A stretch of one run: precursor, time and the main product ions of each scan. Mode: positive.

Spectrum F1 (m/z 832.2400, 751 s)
729.652 (6.1)
711.817 (4.8)
658.267 (5.2)
647.403 (14.3)
635.612 (6.3)
635.588 (18.6)
578.130 (5.4)
577.136 (5.9)
527.059 (5.9)
505.125 (8.8)
504.100 (8.4)
504.081 (15.2)
429.088 (9.3)
416.050 (7.9)
390.113 (5.2)
379.033 (4.8)
361.292 (4.8)
356.068 (15.0)
355.067 (100.0)
341.035 (11.1)
301.179 (5.4)
296.108 (6.1)
281.056 (16.1)
281.045 (9.6)
221.110 (11.8)
221.084 (12.7)
208.031 (8.2)
207.036 (7.0)

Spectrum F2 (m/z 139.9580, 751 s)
115.054 (4.8)
113.038 (6.0)
100.076 (100.0)
98.990 (6.3)
98.982 (10.1)
98.060 (5.6)
82.055 (4.3)
80.975 (28.3)
69.044 (4.8)
69.033 (17.6)
68.996 (4.3)

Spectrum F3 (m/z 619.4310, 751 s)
619.439 (100.0)
579.476 (4.3)
538.875 (5.4)
531.310 (4.0)
493.065 (7.2)
356.890 (9.2)
344.141 (5.4)
341.069 (5.8)
339.139 (4.0)
318.929 (4.9)
304.118 (4.9)
301.130 (4.5)
260.040 (8.3)
252.126 (4.7)
250.894 (4.5)
247.054 (5.6)
202.109 (7.4)
201.084 (4.0)

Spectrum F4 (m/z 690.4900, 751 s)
673.169 (3.3)
664.943 (2.8)
662.396 (6.1)
627.205 (4.3)
610.005 (3.6)
608.940 (2.8)
591.840 (3.2)
584.748 (2.6)
551.472 (2.5)
550.490 (52.0)
549.529 (2.6)
549.485 (100.0)
547.067 (5.4)
539.169 (2.9)
526.398 (4.0)
503.293 (3.3)
377.982 (2.9)
374.003 (3.1)
336.900 (2.5)
221.150 (2.6)
212.839 (3.1)
190.059 (3.5)
166.918 (4.2)
118.092 (3.8)

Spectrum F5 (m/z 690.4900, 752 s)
681.940 (2.3)
663.421 (3.9)
661.401 (2.5)
649.552 (2.5)
625.037 (2.3)
617.392 (2.3)
608.970 (2.4)
608.945 (2.5)
568.934 (2.3)
550.492 (29.4)
549.539 (2.5)
549.492 (100.0)
462.280 (2.4)
432.698 (2.9)
389.250 (3.3)
379.231 (2.9)
359.843 (2.5)
345.254 (3.6)
322.920 (2.3)
313.274 (3.0)
300.878 (3.3)
298.182 (2.3)
270.816 (11.8)
251.057 (6.2)
237.220 (2.3)
204.935 (3.3)

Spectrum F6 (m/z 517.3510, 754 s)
517.347 (100.0)
486.221 (27.6)
474.307 (22.6)
472.329 (23.9)
472.304 (26.4)
458.307 (59.0)
434.966 (22.6)
375.108 (28.9)
359.373 (23.9)
357.242 (22.6)
329.143 (25.1)
315.086 (60.3)
307.117 (23.9)
302.114 (22.6)
294.219 (22.6)
281.055 (22.6)
268.998 (26.4)
259.121 (25.1)
259.086 (22.6)
251.116 (23.9)
245.063 (30.1)
237.145 (32.7)
235.130 (22.6)
219.112 (67.8)
174.024 (25.1)
135.091 (44.0)
95.083 (22.6)

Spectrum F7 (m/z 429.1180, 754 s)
414.155 (18.1)
411.375 (14.6)
411.273 (11.1)
411.190 (12.3)
389.281 (18.1)
371.176 (17.5)
318.080 (26.3)
317.205 (14.0)
317.105 (21.6)
317.086 (100.0)
305.096 (33.3)
261.212 (12.3)
261.137 (15.8)
255.127 (26.3)
225.139 (12.3)
225.090 (12.9)
204.968 (11.7)
197.140 (15.2)
196.864 (11.1)
184.898 (14.0)
181.949 (16.4)
166.073 (11.7)
140.961 (12.9)
138.068 (12.3)
133.097 (12.3)
90.016 (11.7)
80.944 (10.5)
79.053 (11.7)

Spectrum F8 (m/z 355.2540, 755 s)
339.217 (35.3)
319.813 (70.6)
315.154 (45.1)
313.317 (39.2)
309.197 (41.2)
295.155 (60.8)
271.210 (64.7)
255.864 (35.3)
207.143 (88.3)
203.067 (37.3)
197.082 (100.0)
185.943 (35.3)
181.083 (43.2)
169.053 (84.3)
165.093 (37.3)
165.085 (39.2)
137.130 (45.1)
107.083 (39.2)
104.995 (41.2)
73.048 (45.1)

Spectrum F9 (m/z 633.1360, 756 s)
615.607 (71.9)
592.402 (59.3)
550.954 (68.7)
546.941 (71.9)
521.200 (100.0)
502.351 (56.2)
481.991 (59.3)
479.244 (75.0)
456.058 (65.6)
451.223 (90.6)
252.927 (56.2)
226.957 (56.2)
173.047 (59.3)
171.096 (71.9)
89.060 (59.3)

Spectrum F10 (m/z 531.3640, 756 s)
489.264 (83.4)
483.288 (60.0)
473.146 (60.0)
470.446 (63.4)
409.396 (73.3)
401.219 (100.0)
389.058 (60.0)
388.234 (70.0)
377.174 (70.0)
367.134 (60.0)
359.125 (63.4)
330.888 (60.0)
291.201 (90.0)
203.067 (76.7)
196.876 (60.0)
177.096 (80.0)

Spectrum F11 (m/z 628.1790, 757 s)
446.116 (1.2)
445.118 (2.3)
430.089 (5.7)
429.093 (8.8)
372.113 (3.3)
372.097 (3.8)
371.103 (31.4)
357.061 (1.4)
356.072 (18.7)
355.071 (100.0)
342.017 (1.8)
341.020 (11.0)
298.080 (1.3)
297.081 (4.3)
282.070 (1.1)
282.054 (4.3)
281.051 (11.0)
268.010 (1.1)
267.993 (1.3)
267.000 (8.0)
224.063 (2.7)
223.075 (5.5)
223.064 (19.9)
207.039 (4.0)
149.046 (2.9)
147.070 (1.1)

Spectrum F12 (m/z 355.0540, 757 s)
315.243 (19.6)
315.223 (22.8)
315.136 (19.6)
309.183 (23.9)
291.046 (21.7)
291.032 (19.6)
281.103 (23.9)
272.169 (22.8)
272.140 (21.7)
268.131 (22.8)
267.003 (100.0)
266.985 (21.7)
254.877 (23.9)
254.861 (21.7)
234.120 (19.6)
210.979 (25.0)
210.878 (21.7)
206.131 (29.3)
167.060 (25.0)
166.894 (26.1)
155.975 (27.2)
151.067 (19.6)
145.976 (26.1)
137.133 (29.3)
129.100 (19.6)
126.978 (22.8)

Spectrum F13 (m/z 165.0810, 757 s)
151.035 (5.0)
150.015 (6.7)
136.091 (5.0)
135.094 (6.4)
124.090 (100.0)
123.079 (5.3)
121.071 (7.2)
109.075 (6.4)
107.059 (6.1)
106.075 (7.0)
106.067 (5.0)
91.056 (5.6)
83.065 (15.1)
83.056 (6.8)
79.054 (5.6)
67.937 (7.2)

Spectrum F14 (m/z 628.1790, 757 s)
446.127 (1.3)
445.121 (2.1)
430.081 (2.8)
429.097 (8.2)
429.080 (3.0)
372.115 (2.1)
372.101 (5.4)
371.101 (33.1)
357.073 (1.0)
356.070 (20.5)
355.070 (100.0)
342.020 (2.2)
341.017 (10.9)
297.083 (5.1)
282.053 (3.1)
281.053 (11.5)
266.998 (5.9)
224.063 (1.8)
223.065 (25.1)
207.043 (1.2)
207.032 (1.5)
149.052 (1.6)
147.073 (1.5)

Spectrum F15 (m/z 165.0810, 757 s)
126.837 (6.3)
124.089 (100.0)
124.079 (16.1)
123.087 (5.2)
123.076 (5.2)
115.054 (5.7)
107.083 (6.6)
107.064 (5.2)
107.057 (5.7)
103.062 (12.0)
95.060 (7.4)
83.061 (18.6)
66.033 (5.2)

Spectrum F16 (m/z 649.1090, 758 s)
625.464 (100.0)
608.399 (100.0)
548.198 (91.3)
435.228 (78.3)
340.063 (91.3)
330.826 (78.3)
313.009 (86.9)
107.969 (82.6)

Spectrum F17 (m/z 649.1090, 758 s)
649.100 (100.0)
603.334 (30.7)
601.304 (32.0)
586.121 (54.1)
525.969 (67.6)
514.318 (25.8)
478.728 (32.0)
388.165 (22.1)
293.037 (35.6)
263.973 (24.6)
80.951 (24.6)

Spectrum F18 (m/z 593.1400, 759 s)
575.384 (6.3)
566.342 (4.3)
475.287 (4.1)
432.981 (10.2)
401.002 (4.3)
391.186 (4.1)
385.161 (7.0)
372.102 (5.0)
356.070 (4.1)
355.070 (100.0)
318.891 (4.5)
311.059 (12.7)
301.076 (4.5)
291.111 (6.6)
281.172 (4.1)
268.004 (10.2)
267.006 (16.3)
266.993 (4.3)
261.961 (5.4)
241.158 (6.1)
236.953 (6.3)
223.098 (9.5)
222.088 (11.3)
222.079 (4.1)
221.088 (8.8)
207.032 (4.1)
147.068 (19.8)
73.049 (8.8)

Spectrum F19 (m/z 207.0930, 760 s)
191.062 (5.4)
179.063 (5.1)
148.098 (25.6)
148.085 (100.0)
125.089 (5.9)
124.964 (19.4)
124.959 (6.5)
124.089 (52.4)
124.082 (26.2)
110.093 (5.1)
107.067 (6.8)
106.064 (5.4)
98.965 (30.3)
97.960 (5.1)
84.958 (7.4)
83.060 (49.2)

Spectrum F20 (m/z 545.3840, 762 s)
528.294 (35.9)
504.308 (41.5)
498.352 (39.6)
464.905 (37.7)
462.966 (41.5)
432.088 (100.0)
428.951 (34.0)
410.231 (45.3)
383.117 (60.4)
336.855 (34.0)
335.194 (45.3)
331.191 (34.0)
275.167 (39.6)
264.114 (39.6)
250.086 (35.9)
247.161 (45.3)
247.041 (35.9)
207.136 (37.7)
203.064 (35.9)

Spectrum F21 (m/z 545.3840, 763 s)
523.274 (33.9)
504.399 (62.7)
502.023 (57.6)
500.277 (33.9)
495.834 (32.2)
463.176 (47.4)
462.967 (35.6)
455.291 (30.5)
411.292 (40.7)
398.983 (47.4)
392.842 (39.0)
352.919 (30.5)
345.115 (100.0)
344.234 (45.8)
343.000 (33.9)
315.203 (67.8)
277.143 (33.9)
255.019 (33.9)
202.082 (32.2)
140.069 (47.4)
96.926 (33.9)
87.045 (33.9)

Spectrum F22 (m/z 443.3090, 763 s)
403.289 (47.7)
403.261 (27.9)
385.170 (23.2)
384.302 (32.5)
367.082 (26.7)
359.043 (26.7)
356.306 (100.0)
329.410 (24.4)
317.144 (59.3)
317.038 (30.2)
311.298 (23.2)
278.055 (24.4)
271.087 (22.1)
257.885 (29.1)
245.074 (34.9)
233.055 (32.5)
218.134 (27.9)
217.042 (20.9)
216.057 (27.9)
189.014 (27.9)
184.893 (38.4)
112.989 (24.4)
101.095 (36.0)

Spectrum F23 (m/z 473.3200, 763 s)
471.798 (41.2)
445.959 (49.0)
441.147 (35.3)
428.244 (47.0)
417.278 (37.3)
413.985 (41.2)
362.184 (39.2)
358.303 (41.2)
337.034 (60.8)
329.250 (39.2)
309.157 (100.0)
304.005 (37.3)
247.090 (39.2)
219.096 (39.2)
191.020 (43.1)
161.018 (43.1)
120.014 (37.3)
80.949 (41.2)

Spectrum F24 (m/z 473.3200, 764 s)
446.238 (41.9)
437.238 (30.7)
374.242 (58.1)
331.161 (100.0)
308.164 (33.9)
277.870 (40.3)
247.044 (38.7)
201.086 (46.8)
176.026 (41.9)
175.067 (38.7)
120.989 (32.3)
80.949 (33.9)

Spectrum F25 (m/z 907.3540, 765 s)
907.352 (100.0)
823.557 (3.7)
806.061 (3.0)
764.564 (2.8)
761.497 (3.7)
743.635 (3.4)
683.717 (6.1)
652.393 (5.2)
647.836 (3.9)
572.864 (2.7)
405.190 (3.0)
203.146 (3.3)
184.936 (2.8)

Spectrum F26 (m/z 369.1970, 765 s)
329.185 (22.6)
328.197 (19.3)
293.039 (21.5)
287.171 (28.0)
282.278 (34.4)
253.101 (23.6)
235.134 (48.4)
235.032 (29.0)
235.014 (23.6)
221.131 (28.0)
207.131 (32.2)
207.106 (40.9)
197.086 (100.0)
191.140 (55.9)
187.105 (25.8)
171.060 (21.5)
165.050 (19.3)
164.923 (33.3)
149.127 (19.3)
149.065 (36.5)
149.056 (20.4)
123.048 (32.2)
123.042 (29.0)
103.010 (19.3)
81.070 (28.0)
71.087 (21.5)

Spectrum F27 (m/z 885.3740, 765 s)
885.370 (100.0)
845.991 (5.8)
842.334 (4.9)
808.323 (8.2)
756.505 (4.0)
674.989 (4.4)
649.221 (4.6)
609.092 (4.0)
571.228 (6.2)
256.155 (5.1)
249.146 (8.2)

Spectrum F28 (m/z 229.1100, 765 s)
214.162 (9.1)
189.115 (5.3)
188.078 (6.8)
182.082 (5.3)
175.095 (6.8)
174.114 (5.6)
173.133 (5.6)
169.096 (5.9)
148.088 (100.0)
139.075 (6.2)
133.044 (9.7)
131.060 (6.2)
124.090 (9.1)
107.060 (5.3)
103.960 (6.2)
102.958 (9.4)
101.955 (5.6)
71.013 (5.9)

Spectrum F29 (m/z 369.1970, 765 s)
364.258 (42.6)
353.183 (35.2)
325.176 (44.4)
324.195 (46.3)
295.151 (33.3)
287.105 (38.9)
283.050 (51.9)
269.089 (33.3)
263.158 (77.8)
251.176 (38.9)
239.130 (100.0)
223.099 (50.0)
211.094 (37.1)
193.083 (77.8)
179.067 (33.3)
167.086 (38.9)
165.059 (35.2)
164.079 (33.3)
151.074 (75.9)
141.056 (57.4)
139.039 (35.2)
133.985 (33.3)
123.039 (38.9)
90.979 (33.3)

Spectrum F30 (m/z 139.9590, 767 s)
122.096 (6.9)
115.051 (6.3)
110.066 (14.1)
100.080 (77.5)
100.074 (100.0)
98.987 (8.7)
98.065 (5.4)
80.984 (6.6)
80.974 (24.9)
58.028 (6.3)
57.942 (14.7)

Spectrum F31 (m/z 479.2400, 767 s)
406.240 (13.0)
397.434 (17.0)
367.147 (18.1)
367.135 (16.2)
341.133 (5.9)
327.034 (5.4)
319.168 (18.1)
319.153 (6.5)
318.182 (8.1)
318.164 (19.7)
318.146 (6.2)
278.216 (5.7)
277.109 (6.5)
246.114 (4.9)
245.039 (4.9)
243.061 (15.4)
241.155 (8.6)
237.142 (5.4)
219.216 (6.5)
206.037 (7.3)
206.031 (14.4)
184.088 (5.4)
183.085 (17.6)
157.063 (53.5)
156.058 (100.0)
133.090 (5.7)
107.084 (6.5)
89.059 (4.9)

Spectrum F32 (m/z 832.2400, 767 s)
832.245 (49.1)
792.971 (10.7)
779.156 (6.2)
750.982 (7.1)
596.252 (9.2)
577.109 (6.0)
570.498 (6.8)
564.099 (19.3)
561.552 (6.0)
504.120 (19.9)
504.101 (6.5)
503.105 (15.2)
441.293 (7.1)
430.113 (7.1)
430.096 (8.0)
430.080 (6.8)
429.084 (17.6)
415.041 (16.4)
400.982 (24.1)
356.076 (34.8)
355.072 (100.0)
355.056 (26.2)
343.298 (14.3)
341.016 (7.1)
282.055 (14.0)
281.050 (52.5)
222.096 (6.2)
221.087 (12.2)

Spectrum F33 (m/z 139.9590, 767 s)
100.956 (3.1)
100.079 (100.0)
98.988 (15.3)
98.968 (2.7)
98.059 (2.9)
80.975 (12.6)
80.971 (5.6)
69.060 (2.8)
65.039 (3.5)
62.965 (3.5)
58.031 (6.6)
58.026 (3.0)

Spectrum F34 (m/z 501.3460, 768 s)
493.587 (23.8)
359.204 (16.8)
352.431 (14.7)
299.809 (12.6)
295.185 (66.9)
295.172 (100.0)
283.046 (14.0)
277.153 (14.7)
271.835 (14.7)
224.087 (12.6)
221.113 (21.0)
215.171 (12.6)
213.072 (12.6)
201.169 (21.0)
193.151 (16.1)
163.034 (12.6)
88.022 (12.6)

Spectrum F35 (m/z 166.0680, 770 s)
148.092 (9.6)
132.086 (6.7)
124.087 (100.0)
124.059 (5.2)
123.082 (7.2)
123.077 (5.5)
121.093 (7.0)
121.070 (5.5)
121.025 (5.2)
120.079 (7.2)
108.072 (9.0)
107.062 (20.0)
93.064 (10.1)
84.046 (9.0)
82.057 (9.6)

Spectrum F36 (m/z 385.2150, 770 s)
352.221 (6.8)
345.196 (8.8)
344.151 (6.5)
287.170 (6.8)
285.017 (5.7)
274.125 (33.9)
273.129 (89.7)
273.116 (100.0)
263.172 (8.8)
255.128 (7.9)
228.236 (9.4)
223.126 (5.4)
218.115 (6.2)
179.068 (5.7)
177.162 (5.7)
174.981 (7.7)
169.087 (9.6)
161.999 (5.1)
160.999 (27.3)
160.994 (60.2)
118.972 (20.1)
102.017 (19.6)
102.011 (6.0)
102.003 (6.0)
83.085 (6.0)

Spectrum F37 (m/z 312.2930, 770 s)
282.121 (40.3)
271.159 (35.1)
215.024 (42.1)
213.125 (31.6)
211.106 (43.8)
187.112 (36.8)
165.976 (31.6)
154.014 (31.6)
140.038 (42.1)
138.128 (31.6)
136.078 (70.1)
100.078 (47.3)
98.994 (52.6)
98.985 (100.0)
81.072 (36.8)
80.979 (40.3)
55.051 (35.1)

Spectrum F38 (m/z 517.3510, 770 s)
499.329 (35.3)
498.063 (58.8)
489.281 (100.0)
487.415 (37.3)
476.333 (41.2)
420.245 (41.2)
393.258 (35.3)
372.190 (35.3)
364.192 (43.2)
341.029 (92.1)
305.070 (84.4)
303.227 (39.2)
281.053 (39.2)
271.902 (39.2)
260.060 (64.7)
207.024 (70.6)
168.056 (35.3)
165.050 (35.3)
138.911 (64.7)

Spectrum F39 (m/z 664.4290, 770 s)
664.434 (100.0)
648.420 (7.5)
636.405 (4.8)
619.420 (7.5)
580.849 (6.0)
554.956 (4.5)
552.339 (5.0)
524.477 (5.3)
496.317 (6.2)
469.124 (5.3)
384.047 (4.8)
369.252 (11.0)
355.210 (4.5)
337.066 (6.0)
311.860 (4.8)
277.133 (5.0)
273.017 (5.3)
265.194 (4.8)
151.112 (4.8)
107.960 (4.8)
80.951 (5.0)

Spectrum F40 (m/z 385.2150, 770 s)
358.206 (7.7)
309.174 (5.6)
301.146 (11.8)
301.077 (8.0)
274.132 (6.5)
273.118 (100.0)
269.073 (8.6)
268.065 (5.3)
261.138 (5.9)
257.189 (14.2)
200.170 (5.6)
186.050 (6.2)
181.145 (8.0)
173.015 (5.3)
165.099 (5.3)
162.995 (7.1)
160.996 (48.7)
149.058 (7.1)
148.082 (9.7)
133.106 (5.6)
123.039 (7.4)
103.019 (7.7)
102.007 (10.9)
84.985 (6.2)

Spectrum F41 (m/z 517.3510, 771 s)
462.249 (100.0)
453.104 (52.1)
415.175 (26.1)
344.186 (22.9)
331.076 (24.0)
296.984 (27.1)
290.027 (18.8)
289.101 (18.8)
277.096 (19.8)
257.159 (18.8)
231.060 (18.8)
225.072 (20.8)
216.071 (20.8)
183.103 (25.0)

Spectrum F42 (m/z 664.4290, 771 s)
664.420 (100.0)
624.344 (12.6)
618.928 (13.2)
608.384 (13.2)
604.233 (12.0)
483.887 (15.7)
444.669 (23.9)
432.083 (12.6)
408.906 (13.2)
321.176 (23.9)
165.061 (17.0)

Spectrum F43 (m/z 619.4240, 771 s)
574.361 (39.1)
573.217 (28.1)
489.340 (31.2)
451.186 (35.9)
449.951 (28.1)
432.341 (46.9)
337.992 (29.7)
337.314 (31.2)
335.142 (28.1)
321.131 (31.2)
272.182 (43.7)
251.194 (37.5)
175.039 (76.5)
161.089 (100.0)
156.987 (56.2)

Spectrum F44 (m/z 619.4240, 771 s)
619.427 (100.0)
609.214 (6.8)
494.282 (5.2)
461.320 (4.9)
381.665 (5.2)
345.119 (4.9)
300.849 (6.0)
289.092 (5.4)
277.213 (4.9)
277.186 (6.5)
113.109 (5.2)
81.071 (5.2)

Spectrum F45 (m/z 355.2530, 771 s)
355.250 (35.1)
338.178 (31.6)
338.153 (61.4)
315.109 (54.4)
301.169 (40.4)
295.159 (100.0)
272.883 (31.6)
256.114 (33.3)
237.104 (31.6)
235.096 (31.6)
230.124 (31.6)
173.978 (31.6)
165.089 (35.1)
159.071 (36.9)
150.063 (31.6)
146.055 (31.6)
139.995 (45.6)
133.083 (31.6)
133.070 (42.1)

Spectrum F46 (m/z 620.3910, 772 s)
603.739 (45.4)
603.634 (97.7)
603.507 (54.6)
558.965 (47.7)
552.799 (40.9)
504.203 (68.2)
421.293 (40.9)
375.896 (100.0)
319.175 (95.5)
315.154 (59.1)
300.044 (43.2)
277.220 (68.2)
253.992 (52.3)
171.096 (52.3)
170.965 (40.9)
135.081 (54.6)
121.102 (40.9)

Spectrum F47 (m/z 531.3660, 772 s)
487.205 (58.5)
416.960 (85.4)
299.860 (53.7)
231.972 (43.9)
216.994 (100.0)
205.089 (80.5)
205.053 (48.8)

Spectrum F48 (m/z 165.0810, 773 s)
165.081 (9.6)
163.050 (4.8)
148.109 (4.1)
148.077 (5.2)
140.055 (9.4)
124.088 (100.0)
123.082 (11.9)
123.076 (19.6)
121.091 (6.1)
109.103 (4.1)
108.064 (6.7)
107.068 (13.9)
107.058 (13.5)
95.047 (4.4)
83.066 (12.4)
83.063 (5.9)
83.057 (4.6)
77.038 (7.2)

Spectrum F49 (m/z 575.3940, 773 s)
531.246 (100.0)
503.380 (59.5)
438.184 (48.7)
406.069 (54.1)
360.262 (62.2)
343.198 (48.7)
340.213 (48.7)
197.144 (86.5)

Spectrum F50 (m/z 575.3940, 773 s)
516.251 (91.1)
418.719 (42.9)
370.055 (33.9)
348.176 (32.1)
330.128 (33.9)
321.238 (39.3)
319.994 (35.7)
310.087 (100.0)
265.143 (32.1)
247.094 (37.5)
231.078 (42.9)
228.920 (55.4)
120.993 (50.0)
107.966 (44.6)

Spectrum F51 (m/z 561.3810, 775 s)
556.630 (56.6)
526.448 (45.3)
515.320 (41.5)
479.706 (39.6)
446.396 (100.0)
405.303 (69.8)
397.133 (34.0)
364.890 (35.8)
347.238 (34.0)
313.021 (35.8)
307.039 (34.0)
277.129 (45.3)
258.976 (34.0)

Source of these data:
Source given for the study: cover crops
Preparation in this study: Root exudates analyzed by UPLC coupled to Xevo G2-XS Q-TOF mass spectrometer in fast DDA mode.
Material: root exudate
Data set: CoverCrop RootExudates LCMS/MS DDA
